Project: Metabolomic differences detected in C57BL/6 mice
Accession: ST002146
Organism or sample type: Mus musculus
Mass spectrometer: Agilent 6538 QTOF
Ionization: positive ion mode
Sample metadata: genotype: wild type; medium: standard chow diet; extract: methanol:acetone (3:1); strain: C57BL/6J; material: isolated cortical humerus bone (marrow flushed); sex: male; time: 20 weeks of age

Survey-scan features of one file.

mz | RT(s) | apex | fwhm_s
260.050 | 188 | 3.0e3 | 16
1033.616 | 188 | 2.4e3 | 16
213.139 | 188 | 2.3e3 | 11
523.804 | 188 | 1.6e3 | 14
151.126 | 190 | 5.5e3 | 94
565.217 | 190 | 3.2e3 | 11
231.243 | 190 | 2.8e3 | 16
767.349 | 190 | 2.2e3 | 14
515.985 | 190 | 2.1e3 | 5
178.140 | 190 | 2.1e3 | 15
534.331 | 190 | 2.1e3 | 16
503.235 | 190 | 2.1e3 | 8
616.364 | 190 | 1.8e3 | 16
218.170 | 190 | 1.6e3 | 18
566.979 | 191 | 3.0e3 | 44
180.133 | 191 | 2.5e3 | 8
360.225 | 191 | 2.3e3 | 27
563.350 | 191 | 1.7e3 | 8
278.231 | 191 | 1.6e3 | 10
244.186 | 191 | 1.2e3 | 5
542.327 | 192 | 8.4e3 | 7
104.958 | 192 | 5.0e3 | 53
604.403 | 192 | 3.5e3 | 16
395.983 | 192 | 2.3e3 | 45
216.191 | 192 | 1.7e3 | 20
230.108 | 192 | 1.7e3 | 12
364.024 | 192 | 1.6e3 | 25
583.965 | 192 | 1.4e3 | 29
795.404 | 192 | 1.3e3 | 12
573.332 | 194 | 9.1e3 | 20
437.183 | 194 | 5.9e3 | 12
278.225 | 194 | 2.2e3 | 37
626.829 | 194 | 1.9e3 | 19
1022.618 | 194 | 1.9e3 | 14
1139.656 | 194 | 1.7e3 | 37
314.052 | 194 | 1.5e3 | 7
1126.656 | 194 | 1.3e3 | 12
972.743 | 194 | 1.2e3 | 10
539.278 | 195 | 6.5e3 | 12
637.875 | 195 | 4.8e3 | 14
575.816 | 195 | 4.1e3 | 15
498.992 | 195 | 3.8e3 | 45
618.429 | 195 | 2.5e3 | 15
811.373 | 195 | 2.0e3 | 12
190.155 | 195 | 1.3e3 | 10
593.365 | 196 | 1.0e4 | 20
135.102 | 196 | 4.1e3 | 31
655.331 | 196 | 3.1e3 | 20
133.956 | 196 | 2.5e3 | 37
647.839 | 196 | 2.4e3 | 18
250.950 | 196 | 2.4e3 | 27
244.921 | 196 | 2.3e3 | 10
582.949 | 196 | 2.2e3 | 23
655.830 | 196 | 2.2e3 | 18
404.912 | 196 | 1.9e3 | 8
408.186 | 198 | 8.1e3 | 20
424.163 | 198 | 6.2e3 | 18
158.149 | 198 | 5.7e3 | 146
571.834 | 198 | 5.7e3 | 7
282.043 | 198 | 5.2e3 | 37
541.833 | 198 | 4.6e3 | 18
119.123 | 198 | 3.5e3 | 29
564.349 | 198 | 3.5e3 | 15
593.865 | 198 | 3.5e3 | 12
409.185 | 198 | 2.8e3 | 14
1125.639 | 198 | 2.6e3 | 16
818.760 | 198 | 2.3e3 | 12
514.872 | 198 | 2.3e3 | 8
650.843 | 198 | 2.2e3 | 22
163.125 | 198 | 2.0e3 | 18
955.750 | 198 | 1.6e3 | 27
634.865 | 198 | 1.5e3 | 10
615.371 | 199 | 1.0e4 | 11
311.008 | 199 | 7.5e3 | 37
232.891 | 199 | 4.7e3 | 19
431.010 | 199 | 3.9e3 | 12
455.166 | 199 | 3.0e3 | 12
439.185 | 199 | 2.8e3 | 19
520.323 | 200 | 9.9e3 | 12
437.190 | 200 | 5.1e3 | 14
687.309 | 200 | 4.8e3 | 18
431.002 | 200 | 4.0e3 | 8
647.343 | 200 | 3.3e3 | 25
479.843 | 200 | 3.0e3 | 25
178.154 | 200 | 2.4e3 | 27
887.762 | 200 | 1.8e3 | 15
331.198 | 200 | 1.8e3 | 29
515.985 | 200 | 1.6e3 | 16
1077.639 | 200 | 1.2e3 | 11
559.304 | 202 | 9.5e3 | 22
106.948 | 202 | 8.1e3 | 34
548.353 | 202 | 5.9e3 | 11
559.814 | 202 | 4.4e3 | 10
547.832 | 202 | 3.4e3 | 30
871.377 | 202 | 2.8e3 | 7
471.024 | 202 | 2.2e3 | 33
839.431 | 202 | 1.7e3 | 8
833.404 | 202 | 1.6e3 | 10
378.992 | 203 | 7.2e3 | 34
593.263 | 203 | 7.0e3 | 10
609.244 | 203 | 5.0e3 | 11
425.159 | 203 | 4.4e3 | 19
855.404 | 203 | 3.9e3 | 8
666.813 | 203 | 3.5e3 | 16
617.927 | 203 | 3.4e3 | 22
449.043 | 203 | 2.3e3 | 14
141.908 | 203 | 2.2e3 | 26
291.858 | 203 | 2.1e3 | 22
819.776 | 203 | 2.1e3 | 19
554.306 | 203 | 1.8e3 | 12
517.977 | 203 | 1.4e3 | 38
1039.719 | 203 | 1.2e3 | 15
629.889 | 204 | 5.7e3 | 15
274.870 | 204 | 4.7e3 | 26
612.321 | 204 | 4.2e3 | 22
245.019 | 204 | 2.8e3 | 8
326.883 | 204 | 2.1e3 | 30
562.797 | 204 | 1.9e3 | 10
598.331 | 204 | 1.6e3 | 22
264.839 | 204 | 1.5e3 | 10
1158.703 | 204 | 1.4e3 | 23
561.288 | 206 | 9.8e3 | 16
637.883 | 206 | 5.5e3 | 12
625.915 | 206 | 5.0e3 | 10
662.384 | 206 | 3.4e3 | 8
306.078 | 206 | 3.2e3 | 11
514.966 | 206 | 3.1e3 | 7
478.830 | 206 | 3.0e3 | 26
1082.620 | 206 | 2.8e3 | 16
328.059 | 206 | 2.2e3 | 8
699.783 | 206 | 2.1e3 | 18
556.347 | 206 | 2.1e3 | 16
641.358 | 206 | 2.0e3 | 59
656.783 | 206 | 2.0e3 | 10
631.793 | 206 | 1.8e3 | 22
1065.640 | 206 | 1.8e3 | 14
531.962 | 206 | 1.7e3 | 12
139.104 | 207 | 7.8e3 | 12
564.341 | 207 | 7.4e3 | 18
899.430 | 207 | 4.5e3 | 5
200.950 | 207 | 3.6e3 | 27
275.886 | 207 | 2.9e3 | 27
699.774 | 207 | 1.7e3 | 14
803.803 | 207 | 1.6e3 | 31
654.397 | 207 | 1.3e3 | 11
659.889 | 209 | 6.4e3 | 7
595.349 | 209 | 5.6e3 | 19
344.029 | 209 | 2.5e3 | 11
321.123 | 209 | 2.1e3 | 16
1022.726 | 209 | 1.8e3 | 20
656.347 | 209 | 1.8e3 | 10
411.855 | 209 | 1.7e3 | 18
189.134 | 209 | 1.7e3 | 20
616.372 | 209 | 1.6e3 | 8
1090.708 | 209 | 1.5e3 | 14
190.908 | 210 | 4.8e3 | 31
306.072 | 210 | 3.4e3 | 14
530.839 | 210 | 3.4e3 | 15
639.940 | 210 | 2.7e3 | 15
677.343 | 210 | 2.7e3 | 19
669.357 | 210 | 2.2e3 | 20
767.773 | 210 | 2.2e3 | 11
640.935 | 210 | 1.8e3 | 12
851.730 | 210 | 1.5e3 | 19
809.750 | 210 | 1.3e3 | 10
588.343 | 211 | 7.8e3 | 15
394.869 | 211 | 5.2e3 | 25
943.451 | 211 | 4.6e3 | 5
144.977 | 211 | 3.6e3 | 50
260.892 | 211 | 3.0e3 | 20
954.739 | 211 | 2.3e3 | 26
648.866 | 211 | 2.1e3 | 7
938.769 | 211 | 2.1e3 | 29
902.730 | 211 | 2.0e3 | 23
531.857 | 211 | 1.8e3 | 10
276.863 | 211 | 1.6e3 | 7
1175.684 | 211 | 1.3e3 | 12
569.848 | 211 | 1.2e3 | 8
625.350 | 213 | 7.3e3 | 14
112.895 | 213 | 6.7e3 | 20
462.855 | 213 | 5.9e3 | 29
483.216 | 213 | 4.4e3 | 10
556.856 | 213 | 3.7e3 | 27
734.802 | 213 | 3.6e3 | 27
624.846 | 213 | 3.2e3 | 31
514.872 | 213 | 3.2e3 | 7
455.158 | 213 | 2.7e3 | 11
767.764 | 213 | 2.4e3 | 23
244.921 | 213 | 2.3e3 | 10
903.742 | 213 | 2.3e3 | 29
684.904 | 213 | 2.1e3 | 14
597.829 | 213 | 2.0e3 | 14
685.395 | 213 | 1.9e3 | 10
928.740 | 213 | 1.8e3 | 14
657.809 | 213 | 1.7e3 | 8
912.761 | 213 | 1.6e3 | 20
672.762 | 213 | 1.5e3 | 18
1107.700 | 213 | 1.5e3 | 19
521.831 | 213 | 1.4e3 | 14
616.804 | 213 | 1.4e3 | 7
1064.721 | 213 | 1.3e3 | 12
564.349 | 214 | 9.9e3 | 10
446.879 | 214 | 7.8e3 | 31
633.333 | 214 | 7.6e3 | 12
174.934 | 214 | 6.4e3 | 30
124.920 | 214 | 5.1e3 | 22
624.837 | 214 | 4.0e3 | 8
504.843 | 214 | 3.9e3 | 10
200.945 | 214 | 3.7e3 | 16
647.927 | 214 | 3.7e3 | 12
731.337 | 214 | 3.7e3 | 12
750.783 | 214 | 3.2e3 | 26
818.770 | 214 | 3.1e3 | 16
682.794 | 214 | 2.9e3 | 25
656.792 | 214 | 2.8e3 | 22
802.788 | 214 | 2.6e3 | 27
751.793 | 214 | 2.6e3 | 27
854.803 | 214 | 2.5e3 | 26
819.786 | 214 | 2.5e3 | 10
608.866 | 214 | 2.3e3 | 12
450.208 | 214 | 2.3e3 | 8
834.739 | 214 | 2.2e3 | 20
698.771 | 214 | 2.0e3 | 23
608.969 | 214 | 1.9e3 | 30
404.912 | 214 | 1.9e3 | 11
1123.677 | 214 | 1.8e3 | 20
735.821 | 214 | 1.7e3 | 7
678.366 | 214 | 1.7e3 | 10
844.775 | 214 | 1.5e3 | 22
140.103 | 214 | 1.5e3 | 31
1122.665 | 214 | 1.4e3 | 14
1054.678 | 214 | 1.2e3 | 14
158.959 | 215 | 8.3e3 | 27
653.267 | 215 | 6.2e3 | 10
437.183 | 215 | 4.8e3 | 11
176.141 | 215 | 4.8e3 | 69
420.882 | 215 | 4.5e3 | 16
217.097 | 215 | 4.4e3 | 8
640.812 | 215 | 4.1e3 | 16
488.867 | 215 | 3.5e3 | 23
692.827 | 215 | 2.9e3 | 26
718.826 | 215 | 2.7e3 | 29
708.800 | 215 | 2.7e3 | 19
400.334 | 215 | 2.6e3 | 25
776.790 | 215 | 2.5e3 | 25
149.110 | 215 | 2.5e3 | 37
715.361 | 215 | 2.4e3 | 29
760.812 | 215 | 2.3e3 | 8
578.356 | 215 | 2.3e3 | 19
786.816 | 215 | 2.2e3 | 30
667.828 | 215 | 2.1e3 | 31
641.833 | 215 | 2.0e3 | 5
871.790 | 215 | 1.9e3 | 31
540.878 | 215 | 1.9e3 | 12
835.757 | 215 | 1.9e3 | 29
987.700 | 215 | 1.7e3 | 18
1038.706 | 215 | 1.7e3 | 18
643.923 | 215 | 1.6e3 | 11
775.366 | 215 | 1.6e3 | 7
1055.687 | 215 | 1.4e3 | 19
592.383 | 217 | 7.0e3 | 8
505.234 | 217 | 4.4e3 | 4
987.483 | 217 | 4.4e3 | 5
381.073 | 217 | 3.7e3 | 11
684.394 | 217 | 3.0e3 | 15
638.296 | 217 | 2.8e3 | 7
971.500 | 217 | 2.7e3 | 8
190.140 | 217 | 2.6e3 | 50
676.411 | 217 | 2.2e3 | 15
860.756 | 217 | 2.1e3 | 22
550.620 | 217 | 1.9e3 | 23
511.209 | 218 | 1.0e4 | 8
365.100 | 218 | 9.2e3 | 10
107.070 | 218 | 7.1e3 | 102
218.915 | 218 | 4.4e3 | 7
1125.642 | 218 | 3.9e3 | 15
1031.505 | 218 | 3.5e3 | 5
127.118 | 218 | 2.4e3 | 20
662.392 | 218 | 1.9e3 | 11
438.850 | 218 | 1.8e3 | 8
163.130 | 218 | 1.8e3 | 7
284.179 | 219 | 8.5e3 | 7
234.891 | 219 | 6.6e3 | 27
224.862 | 219 | 4.8e3 | 16
206.890 | 219 | 3.5e3 | 22
610.859 | 219 | 3.0e3 | 10
208.886 | 219 | 2.8e3 | 10
416.797 | 219 | 2.5e3 | 25
268.052 | 219 | 2.4e3 | 11
210.013 | 219 | 2.2e3 | 10
180.133 | 219 | 1.6e3 | 8
628.903 | 221 | 9.6e3 | 14
588.841 | 221 | 8.0e3 | 18
222.864 | 221 | 4.4e3 | 22
188.031 | 221 | 4.4e3 | 14
594.840 | 221 | 4.0e3 | 20
617.357 | 221 | 3.6e3 | 14
408.763 | 221 | 2.5e3 | 15
117.105 | 221 | 2.3e3 | 16
592.662 | 221 | 1.8e3 | 15
240.834 | 222 | 3.9e3 | 22
1169.664 | 222 | 3.1e3 | 14
424.737 | 222 | 2.6e3 | 14
288.765 | 222 | 2.5e3 | 12
286.765 | 222 | 2.1e3 | 5
282.821 | 222 | 1.9e3 | 8
920.479 | 222 | 1.8e3 | 11
830.565 | 222 | 1.6e3 | 12
364.781 | 222 | 1.5e3 | 5
482.696 | 222 | 1.4e3 | 8
382.752 | 222 | 1.4e3 | 10
960.464 | 222 | 1.3e3 | 7
852.494 | 222 | 1.2e3 | 8
688.650 | 222 | 1.2e3 | 11
438.712 | 224 | 2.7e3 | 11
225.985 | 224 | 2.4e3 | 11
440.710 | 224 | 2.3e3 | 18
1249.783 | 224 | 2.1e3 | 5
540.652 | 224 | 2.0e3 | 8
776.558 | 224 | 1.8e3 | 10
270.014 | 224 | 1.8e3 | 11
692.598 | 224 | 1.8e3 | 8
456.688 | 224 | 1.7e3 | 10
650.621 | 224 | 1.7e3 | 10
752.556 | 224 | 1.7e3 | 5
366.776 | 224 | 1.6e3 | 15
476.747 | 224 | 1.6e3 | 18
836.519 | 224 | 1.5e3 | 10
298.791 | 224 | 1.5e3 | 11
834.519 | 224 | 1.4e3 | 7
116.887 | 225 | 8.1e3 | 22
664.928 | 225 | 6.6e3 | 18
178.140 | 225 | 5.6e3 | 35
284.027 | 225 | 3.7e3 | 10
288.765 | 225 | 2.5e3 | 12
246.070 | 225 | 2.0e3 | 10
296.798 | 225 | 2.0e3 | 8
430.685 | 225 | 1.8e3 | 10
170.850 | 225 | 1.8e3 | 14
844.544 | 225 | 1.6e3 | 8
314.767 | 225 | 1.6e3 | 8
962.462 | 225 | 1.6e3 | 8
560.711 | 225 | 1.5e3 | 14
608.635 | 225 | 1.4e3 | 11
846.549 | 225 | 1.3e3 | 11
594.662 | 225 | 1.2e3 | 10
238.836 | 226 | 4.6e3 | 22
434.765 | 226 | 2.2e3 | 20
1170.670 | 226 | 2.0e3 | 12
246.780 | 226 | 1.9e3 | 10
701.394 | 226 | 1.8e3 | 12
306.736 | 226 | 1.8e3 | 7
718.602 | 226 | 1.6e3 | 14
912.538 | 226 | 1.5e3 | 15
618.671 | 226 | 1.5e3 | 16
534.709 | 226 | 1.4e3 | 10
784.506 | 226 | 1.2e3 | 5
254.810 | 228 | 6.3e3 | 22
256.807 | 228 | 5.2e3 | 16
586.354 | 228 | 4.0e3 | 5
686.652 | 228 | 2.1e3 | 15
660.648 | 228 | 1.9e3 | 15
644.674 | 228 | 1.8e3 | 18
702.629 | 228 | 1.7e3 | 18
576.685 | 228 | 1.6e3 | 16
902.503 | 228 | 1.6e3 | 10
904.503 | 228 | 1.5e3 | 10
860.522 | 228 | 1.4e3 | 8
778.556 | 228 | 1.3e3 | 8
594.340 | 229 | 6.2e3 | 19
602.328 | 229 | 5.7e3 | 10
495.239 | 229 | 3.0e3 | 11
184.089 | 229 | 2.6e3 | 12
202.175 | 229 | 2.1e3 | 25
896.559 | 229 | 1.8e3 | 10
198.121 | 229 | 1.8e3 | 15
786.592 | 229 | 1.8e3 | 15
814.596 | 229 | 1.5e3 | 10
856.580 | 229 | 1.5e3 | 10
972.492 | 229 | 1.4e3 | 7
870.554 | 229 | 1.4e3 | 15
928.509 | 229 | 1.3e3 | 14
946.487 | 229 | 1.2e3 | 10
164.139 | 230 | 4.7e3 | 124
200.064 | 230 | 4.4e3 | 14
229.149 | 230 | 3.2e3 | 10
706.413 | 230 | 2.6e3 | 18
450.739 | 230 | 2.4e3 | 19
448.741 | 230 | 2.3e3 | 20
938.540 | 230 | 2.1e3 | 14
132.099 | 230 | 2.1e3 | 8
223.140 | 230 | 1.9e3 | 10
780.643 | 230 | 1.9e3 | 20
796.621 | 230 | 1.8e3 | 20
775.366 | 230 | 1.8e3 | 8
671.292 | 230 | 1.7e3 | 7
474.745 | 230 | 1.7e3 | 11
728.631 | 230 | 1.7e3 | 15
502.751 | 230 | 1.6e3 | 20
698.422 | 230 | 1.6e3 | 11
